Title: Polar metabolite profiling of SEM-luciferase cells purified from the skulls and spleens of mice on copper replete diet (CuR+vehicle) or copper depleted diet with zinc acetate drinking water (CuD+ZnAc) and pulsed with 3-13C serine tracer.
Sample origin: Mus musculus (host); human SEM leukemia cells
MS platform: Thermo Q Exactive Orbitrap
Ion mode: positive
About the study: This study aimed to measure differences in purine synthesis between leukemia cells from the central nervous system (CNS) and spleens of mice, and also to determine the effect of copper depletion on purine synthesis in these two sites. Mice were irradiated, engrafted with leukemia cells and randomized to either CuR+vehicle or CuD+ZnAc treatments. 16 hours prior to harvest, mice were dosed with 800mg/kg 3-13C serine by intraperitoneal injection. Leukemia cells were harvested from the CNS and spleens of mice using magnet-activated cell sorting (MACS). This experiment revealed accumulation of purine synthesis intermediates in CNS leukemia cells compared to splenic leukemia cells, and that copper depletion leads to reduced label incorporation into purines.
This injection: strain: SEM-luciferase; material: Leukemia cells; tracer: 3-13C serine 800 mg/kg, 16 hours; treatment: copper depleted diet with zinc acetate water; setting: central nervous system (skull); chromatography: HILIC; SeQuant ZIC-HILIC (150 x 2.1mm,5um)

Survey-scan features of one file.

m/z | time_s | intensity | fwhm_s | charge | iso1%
258.162 | 656 | 6.8e4 | 10 | - | -
277.094 | 658 | 5.2e5 | 13 | - | -
358.081 | 658 | 7.3e4 | 10 | - | -
658.475 | 658 | 6.9e4 | 24 | - | -
597.966 | 659 | 1.1e5 | 22 | - | -
118.090 | 659 | 8.1e4 | 7 | - | -
192.138 | 659 | 7.3e4 | 34 | - | -
281.052 | 659 | 7.3e4 | 7 | - | -
143.081 | 659 | 7.0e4 | 6 | - | -
147.091 | 659 | 6.1e4 | 8 | - | -
174.039 | 660 | 9.5e4 | 35 | - | -
95.060 | 660 | 8.3e4 | 13 | - | -
459.390 | 660 | 7.5e4 | 23 | - | -
173.132 | 660 | 6.8e4 | 6 | - | -
212.126 | 660 | 6.5e4 | 13 | - | -
305.086 | 662 | 2.2e5 | 13 | - | -
350.140 | 662 | 1.1e5 | 22 | - | -
186.999 | 662 | 1.1e5 | 10 | - | -
118.081 | 662 | 8.8e4 | 12 | - | -
484.247 | 662 | 7.3e4 | 7 | - | -
347.042 | 662 | 6.7e4 | 15 | - | -
242.636 | 663 | 3.5e5 | 16 | 2 | 23
309.029 | 663 | 2.9e5 | 146 | - | -
327.066 | 663 | 1.6e5 | 12 | - | -
427.075 | 663 | 1.4e5 | 24 | - | -
130.086 | 663 | 7.9e4 | 31 | - | -
312.264 | 663 | 7.8e4 | 31 | - | -
152.034 | 663 | 7.6e4 | 36 | - | -
290.136 | 663 | 7.4e4 | 8 | - | -
267.076 | 663 | 7.3e4 | 27 | - | -
464.344 | 663 | 6.4e4 | 9 | - | -
194.080 | 664 | 7.1e4 | 20 | - | -
155.081 | 664 | 7.0e4 | 15 | - | -
425.985 | 665 | 1.3e5 | 16 | - | -
542.082 | 665 | 1.1e5 | 28 | - | -
186.112 | 665 | 7.7e4 | 28 | - | -
243.959 | 665 | 6.5e4 | 8 | - | -
466.992 | 666 | 2.1e5 | 14 | - | -
433.014 | 666 | 8.2e4 | 13 | - | -
392.043 | 669 | 7.7e4 | 9 | - | -
617.790 | 670 | 2.5e5 | 42 | - | -
560.093 | 670 | 1.0e5 | 19 | - | -
382.323 | 670 | 8.4e4 | 13 | - | -
227.172 | 670 | 7.4e4 | 26 | - | -
284.043 | 670 | 6.6e4 | 8 | - | -
365.087 | 671 | 9.1e4 | 33 | - | -
461.181 | 671 | 9.0e4 | 51 | - | -
120.090 | 671 | 7.5e4 | 19 | - | -
238.085 | 671 | 7.3e4 | 16 | - | -
476.277 | 671 | 6.8e4 | 9 | - | -
148.096 | 671 | 6.5e4 | 13 | - | -
208.131 | 672 | 6.4e4 | 10 | - | -
705.907 | 673 | 1.9e5 | 22 | - | -
370.149 | 673 | 1.2e5 | 173 | - | -
118.081 | 673 | 9.6e4 | 26 | - | -
618.416 | 673 | 7.9e4 | 15 | - | -
350.289 | 673 | 7.6e4 | 22 | - | -
208.095 | 673 | 6.5e4 | 16 | - | -
617.915 | 674 | 3.2e5 | 9 | - | -
174.997 | 674 | 2.4e5 | 13 | - | -
706.336 | 674 | 2.0e5 | 17 | - | -
211.017 | 674 | 1.5e5 | 17 | - | -
477.056 | 674 | 1.1e5 | 105 | - | -
193.008 | 674 | 9.6e4 | 7 | - | -
238.033 | 676 | 2.9e5 | 12 | - | -
255.002 | 676 | 1.5e5 | 16 | - | -
166.045 | 676 | 1.2e5 | 49 | - | -
364.081 | 676 | 9.5e4 | 14 | - | -
118.090 | 676 | 9.0e4 | 12 | - | -
209.043 | 676 | 8.9e4 | 65 | - | -
221.014 | 676 | 8.4e4 | 38 | - | -
219.054 | 676 | 7.2e4 | 17 | - | -
368.079 | 676 | 6.5e4 | 6 | - | -
240.155 | 676 | 6.4e4 | 16 | - | -
132.076 | 677 | 2.3e5 | 8 | - | -
94.045 | 677 | 9.5e4 | 15 | - | -
204.085 | 677 | 8.5e4 | 21 | - | -
347.056 | 677 | 8.3e4 | 14 | - | -
299.150 | 677 | 7.1e4 | 8 | - | -
618.040 | 678 | 3.4e5 | 30 | - | -
746.065 | 678 | 2.5e5 | 16 | 1 | 37
618.291 | 678 | 1.8e5 | 44 | - | -
263.068 | 678 | 8.9e4 | 15 | - | -
165.113 | 678 | 8.4e4 | 82 | - | -
216.156 | 678 | 7.1e4 | 12 | - | -
416.326 | 678 | 7.0e4 | 9 | - | -
207.122 | 678 | 6.3e4 | 5 | - | -
396.373 | 679 | 2.7e5 | 343 | 1 | 31
706.050 | 679 | 2.0e5 | 34 | - | -
315.056 | 679 | 1.7e5 | 16 | - | -
200.040 | 679 | 1.1e5 | 12 | - | -
344.975 | 679 | 1.1e5 | 10 | - | -
235.013 | 679 | 1.0e5 | 14 | - | -
345.035 | 679 | 8.1e4 | 43 | - | -
85.076 | 679 | 8.1e4 | 43 | - | -
100.075 | 679 | 8.0e4 | 9 | - | -
377.307 | 679 | 7.4e4 | 17 | - | -
153.065 | 679 | 6.7e4 | 8 | - | -
165.067 | 680 | 5.2e5 | 19 | - | -
82.013 | 680 | 4.2e5 | 16 | - | -
117.113 | 680 | 3.3e5 | 16 | - | -
358.081 | 680 | 1.4e5 | 34 | - | -
247.050 | 680 | 1.2e5 | 15 | - | -
274.033 | 680 | 1.1e5 | 9 | - | -
340.071 | 680 | 8.5e4 | 13 | - | -
244.148 | 680 | 8.4e4 | 31 | - | -
214.142 | 680 | 7.7e4 | 27 | - | -
128.106 | 680 | 7.0e4 | 27 | - | -
188.211 | 680 | 6.8e4 | 36 | - | -
151.035 | 680 | 6.4e4 | 9 | - | -
126.066 | 680 | 6.3e4 | 27 | - | -
182.077 | 681 | 6.9e5 | 20 | - | -
141.050 | 681 | 6.6e5 | 19 | 1 | 11
618.165 | 681 | 3.3e5 | 10 | - | -
217.004 | 681 | 3.1e5 | 17 | - | -
254.056 | 681 | 2.4e5 | 13 | - | -
175.143 | 681 | 2.3e5 | 22 | - | -
207.107 | 681 | 2.3e5 | 17 | - | -
265.968 | 681 | 1.5e5 | 12 | - | -
156.990 | 681 | 1.5e5 | 17 | - | -
292.992 | 681 | 1.3e5 | 13 | - | -
231.042 | 681 | 1.2e5 | 8 | - | -
169.045 | 681 | 9.3e4 | 8 | - | -
251.969 | 681 | 8.8e4 | 10 | - | -
240.239 | 681 | 8.5e4 | 50 | - | -
208.059 | 681 | 8.1e4 | 59 | - | -
156.174 | 681 | 6.3e4 | 7 | - | -
155.081 | 681 | 6.3e4 | 15 | - | -
228.971 | 683 | 9.4e4 | 9 | - | -
172.096 | 683 | 8.6e4 | 91 | - | -
393.271 | 683 | 7.4e4 | 28 | - | -
271.219 | 683 | 6.4e4 | 20 | - | -
283.181 | 684 | 6.7e4 | 22 | - | -
366.048 | 685 | 2.1e5 | 19 | - | -
134.966 | 685 | 1.4e5 | 17 | - | -
617.664 | 685 | 1.2e5 | 15 | - | -
226.068 | 685 | 8.7e4 | 23 | - | -
415.367 | 685 | 8.6e4 | 61 | - | -
142.158 | 685 | 6.7e4 | 29 | - | -
118.081 | 686 | 9.2e4 | 37 | - | -
142.141 | 686 | 8.8e4 | 44 | - | -
240.191 | 686 | 7.0e4 | 22 | - | -
162.054 | 687 | 7.2e4 | 29 | - | -
329.045 | 687 | 7.1e4 | 7 | - | -
590.056 | 688 | 1.7e5 | 16 | - | -
307.065 | 688 | 1.4e5 | 15 | - | -
118.090 | 688 | 1.1e5 | 16 | - | -
363.036 | 688 | 9.9e4 | 40 | - | -
312.264 | 688 | 8.8e4 | 25 | - | -
736.510 | 688 | 8.4e4 | 42 | - | -
88.021 | 688 | 8.1e4 | 22 | - | -
212.126 | 688 | 7.9e4 | 37 | - | -
427.063 | 690 | 4.3e5 | 16 | - | -
613.125 | 690 | 3.5e5 | 13 | - | -
322.063 | 690 | 2.7e5 | 14 | - | -
411.091 | 690 | 1.0e5 | 20 | - | -
619.133 | 691 | 3.0e5 | 13 | 1 | 27
433.014 | 691 | 3.0e5 | 16 | - | -
413.984 | 691 | 8.9e4 | 102 | - | -
186.112 | 691 | 8.1e4 | 36 | - | -
171.076 | 691 | 7.8e4 | 19 | - | -
164.102 | 691 | 7.5e4 | 20 | - | -
227.172 | 691 | 7.4e4 | 10 | - | -
430.064 | 691 | 7.3e4 | 8 | - | -
130.086 | 691 | 7.3e4 | 13 | - | -
192.137 | 691 | 6.8e4 | 34 | - | -
356.151 | 691 | 6.5e4 | 21 | - | -
459.389 | 691 | 6.4e4 | 19 | - | -
119.085 | 692 | 1.8e5 | 12 | - | -
277.093 | 692 | 1.1e5 | 12 | - | -
618.416 | 692 | 9.1e4 | 13 | - | -
218.063 | 692 | 7.0e4 | 8 | - | -
232.077 | 692 | 6.8e4 | 12 | - | -
409.055 | 693 | 2.3e5 | 16 | - | -
709.615 | 693 | 1.3e5 | 52 | - | -
127.050 | 693 | 9.0e4 | 100 | - | -
163.111 | 693 | 8.0e4 | 20 | - | -
267.076 | 693 | 7.4e4 | 23 | - | -
407.060 | 693 | 6.2e4 | 12 | - | -
429.062 | 694 | 2.5e5 | 18 | - | -
706.193 | 694 | 2.1e5 | 35 | - | -
248.070 | 694 | 1.3e5 | 11 | - | -
710.477 | 694 | 1.2e5 | 5 | - | -
614.128 | 694 | 1.1e5 | 14 | - | -
244.018 | 694 | 1.1e5 | 67 | - | -
614.450 | 694 | 1.0e5 | 125 | - | -
455.077 | 694 | 8.7e4 | 49 | - | -
415.006 | 694 | 7.5e4 | 14 | - | -
409.075 | 694 | 7.3e4 | 21 | - | -
129.065 | 694 | 7.2e4 | 27 | - | -
786.569 | 694 | 7.1e4 | 23 | - | -
142.938 | 695 | 2.8e5 | 21 | - | -
262.880 | 695 | 1.8e5 | 11 | - | -
382.111 | 695 | 1.3e5 | 119 | - | -
183.964 | 695 | 9.2e4 | 12 | - | -
202.996 | 695 | 8.1e4 | 12 | - | -
158.044 | 695 | 6.9e4 | 13 | - | -
215.079 | 697 | 2.8e5 | 13 | - | -
380.100 | 697 | 8.4e4 | 12 | - | -
382.323 | 697 | 8.3e4 | 30 | - | -
621.661 | 697 | 7.4e4 | 11 | - | -
152.034 | 697 | 6.7e4 | 26 | - | -
140.106 | 697 | 6.4e4 | 12 | - | -
317.037 | 698 | 4.0e5 | 30 | - | -
542.082 | 698 | 8.7e4 | 12 | - | -
335.047 | 698 | 8.3e4 | 15 | - | -
234.144 | 698 | 7.9e4 | 14 | - | -
296.034 | 698 | 7.0e4 | 47 | - | -
183.039 | 698 | 6.9e4 | 19 | - | -
263.080 | 699 | 2.1e5 | 15 | - | -
249.066 | 699 | 1.5e5 | 13 | - | -
245.071 | 699 | 8.4e4 | 14 | - | -
446.359 | 699 | 7.7e4 | 15 | - | -
125.107 | 699 | 7.3e4 | 21 | - | -
337.315 | 699 | 7.1e4 | 18 | - | -
476.277 | 699 | 6.4e4 | 6 | - | -
73.076 | 701 | 1.1e5 | 21 | - | -
352.071 | 701 | 7.1e4 | 19 | - | -
143.081 | 702 | 8.9e4 | 57 | - | -
304.012 | 702 | 8.7e4 | 44 | - | -
258.162 | 702 | 7.5e4 | 102 | - | -
364.082 | 702 | 6.9e4 | 7 | - | -
222.146 | 702 | 6.7e4 | 12 | - | -
384.058 | 704 | 6.5e5 | 16 | 1 | 16
389.013 | 704 | 2.8e5 | 16 | - | -
357.026 | 704 | 2.7e5 | 34 | - | -
621.535 | 704 | 2.1e5 | 28 | - | -
261.986 | 704 | 1.0e5 | 15 | - | -
305.039 | 704 | 9.6e4 | 17 | - | -
144.101 | 704 | 6.9e4 | 18 | - | -
301.273 | 704 | 6.9e4 | 22 | - | -
156.174 | 704 | 6.7e4 | 16 | - | -
153.090 | 704 | 6.5e4 | 18 | - | -
163.075 | 704 | 6.0e4 | 10 | - | -
256.024 | 705 | 7.0e5 | 14 | 1 | 13
274.033 | 705 | 3.7e5 | 14 | - | -
506.994 | 705 | 1.9e5 | 16 | - | -
993.283 | 705 | 1.0e5 | 12 | - | -
343.243 | 705 | 9.2e4 | 179 | - | -
330.250 | 705 | 8.3e4 | 58 | - | -
210.074 | 705 | 8.2e4 | 57 | - | -
154.122 | 705 | 8.2e4 | 10 | - | -
356.066 | 705 | 7.2e4 | 15 | - | -
136.075 | 705 | 6.0e4 | 10 | - | -
315.055 | 706 | 4.9e5 | 15 | - | -
710.045 | 706 | 3.7e5 | 53 | - | -
207.060 | 706 | 9.7e4 | 10 | - | -
353.981 | 706 | 6.6e4 | 7 | - | -
155.081 | 706 | 6.5e4 | 14 | - | -
709.759 | 707 | 3.3e5 | 24 | - | -
621.285 | 707 | 2.1e5 | 24 | - | -
465.985 | 707 | 1.6e5 | 15 | - | -
621.160 | 707 | 1.5e5 | 15 | - | -
278.003 | 707 | 1.4e5 | 12 | - | -
269.021 | 707 | 1.2e5 | 27 | - | -
317.050 | 707 | 8.0e4 | 8 | - | -
191.066 | 707 | 7.7e4 | 17 | - | -
228.155 | 707 | 6.6e4 | 8 | - | -
528.892 | 708 | 2.4e5 | 15 | 1 | 28
299.043 | 708 | 1.9e5 | 15 | - | -
370.079 | 708 | 9.0e4 | 12 | - | -
523.938 | 709 | 6.7e5 | 15 | 1 | 22
569.920 | 709 | 1.4e5 | 13 | - | -
406.076 | 711 | 3.2e5 | 13 | - | -
524.922 | 711 | 2.9e5 | 15 | - | -
565.948 | 711 | 2.6e5 | 15 | - | -
132.076 | 711 | 9.8e4 | 7 | - | -
404.987 | 712 | 2.0e5 | 15 | - | -
422.013 | 712 | 1.4e5 | 22 | - | -
309.997 | 712 | 1.3e5 | 13 | - | -
364.048 | 712 | 1.0e5 | 29 | - | -
712.044 | 712 | 8.2e4 | 7 | - | -
292.972 | 712 | 8.0e4 | 7 | - | -
125.107 | 712 | 7.9e4 | 13 | - | -
183.039 | 712 | 6.9e4 | 63 | - | -
165.113 | 712 | 6.1e4 | 8 | - | -
149.063 | 713 | 7.0e4 | 14 | - | -
140.070 | 713 | 6.4e4 | 29 | - | -
215.014 | 714 | 5.9e5 | 22 | - | -
365.030 | 714 | 5.6e5 | 12 | 1 | 15
325.029 | 714 | 1.7e5 | 17 | - | -
786.569 | 714 | 1.0e5 | 16 | - | -
399.372 | 714 | 9.9e4 | 75 | - | -
184.132 | 714 | 9.2e4 | 200 | - | -
243.020 | 714 | 8.7e4 | 12 | - | -
340.072 | 714 | 8.0e4 | 13 | - | -
269.100 | 714 | 8.0e4 | 15 | - | -
283.069 | 714 | 7.9e4 | 34 | - | -
415.367 | 714 | 7.2e4 | 7 | - | -
175.180 | 715 | 8.4e4 | 77 | - | -
216.156 | 715 | 7.7e4 | 40 | - | -
143.045 | 715 | 7.4e4 | 16 | - | -
435.954 | 715 | 7.3e4 | 13 | - | -
156.174 | 715 | 6.2e4 | 6 | - | -
217.079 | 715 | 6.1e4 | 51 | - | -
710.188 | 716 | 3.4e5 | 10 | - | -
443.279 | 716 | 3.2e5 | 192 | - | -
398.974 | 716 | 2.4e5 | 15 | - | -
152.056 | 716 | 1.5e5 | 24 | - | -
454.997 | 716 | 1.4e5 | 23 | - | -
617.789 | 716 | 1.3e5 | 17 | - | -
823.565 | 716 | 8.7e4 | 9 | - | -
299.150 | 716 | 8.3e4 | 52 | - | -
189.195 | 716 | 7.7e4 | 138 | - | -
461.181 | 716 | 7.5e4 | 17 | - | -
319.052 | 716 | 6.9e4 | 16 | - | -
214.142 | 716 | 6.7e4 | 10 | - | -
234.072 | 718 | 2.0e5 | 21 | - | -
828.560 | 718 | 1.8e5 | 24 | - | -
828.728 | 718 | 1.0e5 | 22 | - | -
181.990 | 718 | 9.6e4 | 17 | - | -
219.054 | 718 | 9.3e4 | 60 | - | -
830.560 | 718 | 9.2e4 | 16 | - | -
370.313 | 718 | 8.6e4 | 75 | - | -
285.197 | 718 | 8.2e4 | 29 | - | -
226.068 | 718 | 8.1e4 | 50 | - | -
380.318 | 718 | 7.2e4 | 9 | - | -
137.070 | 718 | 6.9e4 | 10 | - | -
204.085 | 718 | 6.9e4 | 41 | - | -
154.122 | 718 | 6.7e4 | 24 | - | -
464.912 | 719 | 1.0e5 | 23 | - | -
149.059 | 719 | 6.8e4 | 14 | - | -
322.020 | 720 | 2.8e5 | 16 | - | -
340.987 | 720 | 1.3e5 | 19 | - | -
993.885 | 720 | 9.8e4 | 9 | - | -
366.281 | 720 | 7.9e4 | 168 | - | -
238.085 | 720 | 7.6e4 | 16 | - | -
180.086 | 721 | 6.4e5 | 57 | - | -
345.034 | 721 | 4.8e5 | 17 | 1 | 24
606.050 | 721 | 3.1e5 | 14 | 1 | 28
437.067 | 721 | 2.8e5 | 77 | - | -
827.892 | 721 | 2.1e5 | 22 | 3 | 148
993.684 | 721 | 1.4e5 | 16 | - | -
154.086 | 721 | 1.0e5 | 145 | - | -
363.045 | 721 | 9.7e4 | 13 | - | -
178.070 | 721 | 9.2e4 | 29 | - | -
288.218 | 721 | 7.9e4 | 88 | - | -
823.731 | 721 | 7.2e4 | 12 | - | -
297.231 | 721 | 6.9e4 | 15 | - | -
201.232 | 721 | 6.6e4 | 10 | - | -
243.959 | 722 | 6.8e5 | 17 | - | -
304.012 | 722 | 3.4e5 | 19 | 1 | 24
828.059 | 722 | 2.4e5 | 37 | 3 | 121
270.998 | 722 | 2.3e5 | 10 | - | -
284.982 | 722 | 2.0e5 | 16 | - | -
266.043 | 722 | 1.8e5 | 14 | - | -
286.970 | 722 | 1.7e5 | 12 | - | -
993.483 | 722 | 1.3e5 | 34 | - | -
259.931 | 722 | 1.2e5 | 16 | - | -
206.053 | 722 | 1.1e5 | 16 | - | -
249.018 | 722 | 1.1e5 | 10 | - | -
483.944 | 722 | 1.1e5 | 14 | - | -
292.979 | 722 | 9.3e4 | 8 | - | -
150.127 | 722 | 9.1e4 | 123 | - | -
302.978 | 722 | 8.8e4 | 26 | - | -
191.142 | 722 | 8.3e4 | 12 | - | -
430.267 | 722 | 8.2e4 | 51 | - | -
163.147 | 722 | 7.5e4 | 23 | - | -
176.139 | 723 | 7.3e5 | 40 | - | -
194.084 | 723 | 1.3e5 | 59 | - | -
224.073 | 723 | 6.6e4 | 17 | - | -
155.081 | 723 | 6.6e4 | 6 | - | -
706.050 | 725 | 1.1e5 | 33 | - | -
617.915 | 726 | 9.9e4 | 19 | - | -
283.181 | 726 | 9.7e4 | 40 | - | -
621.661 | 726 | 9.1e4 | 29 | - | -
350.289 | 726 | 7.5e4 | 47 | - | -
85.076 | 726 | 7.3e4 | 19 | - | -
256.148 | 726 | 6.7e4 | 20 | - | -
228.155 | 726 | 6.3e4 | 20 | - | -
709.902 | 727 | 3.7e5 | 43 | - | -
427.063 | 727 | 2.0e5 | 14 | - | -
433.014 | 727 | 1.2e5 | 15 | - | -
827.726 | 727 | 1.1e5 | 12 | - | -
409.055 | 727 | 8.8e4 | 13 | - | -
324.276 | 727 | 7.0e4 | 5 | - | -
126.066 | 727 | 7.0e4 | 9 | - | -
507.927 | 728 | 1.6e5 | 14 | - | -
522.954 | 728 | 1.2e5 | 14 | - | -
429.062 | 728 | 1.0e5 | 13 | - | -
156.029 | 728 | 8.1e4 | 28 | - | -
172.115 | 728 | 7.5e4 | 22 | - | -
192.138 | 728 | 7.4e4 | 41 | - | -
184.096 | 728 | 6.6e4 | 22 | - | -
254.205 | 728 | 6.1e4 | 20 | - | -
476.277 | 728 | 6.0e4 | 18 | - | -
483.962 | 729 | 7.1e5 | 14 | 1 | 11
546.954 | 729 | 3.1e5 | 15 | - | -
212.126 | 729 | 7.2e4 | 23 | - | -
458.298 | 729 | 6.2e4 | 19 | - | -
218.984 | 730 | 1.0e5 | 13 | - | -
152.106 | 732 | 6.1e4 | 63 | - | -
506.930 | 733 | 2.7e5 | 18 | - | -
527.909 | 733 | 1.7e5 | 15 | - | -
564.965 | 733 | 1.4e5 | 18 | - | -
88.021 | 733 | 7.4e4 | 15 | - | -
485.024 | 733 | 6.0e4 | 6 | - | -
263.080 | 734 | 1.1e5 | 13 | - | -
463.045 | 734 | 9.2e4 | 19 | - | -
400.067 | 734 | 6.9e4 | 9 | - | -
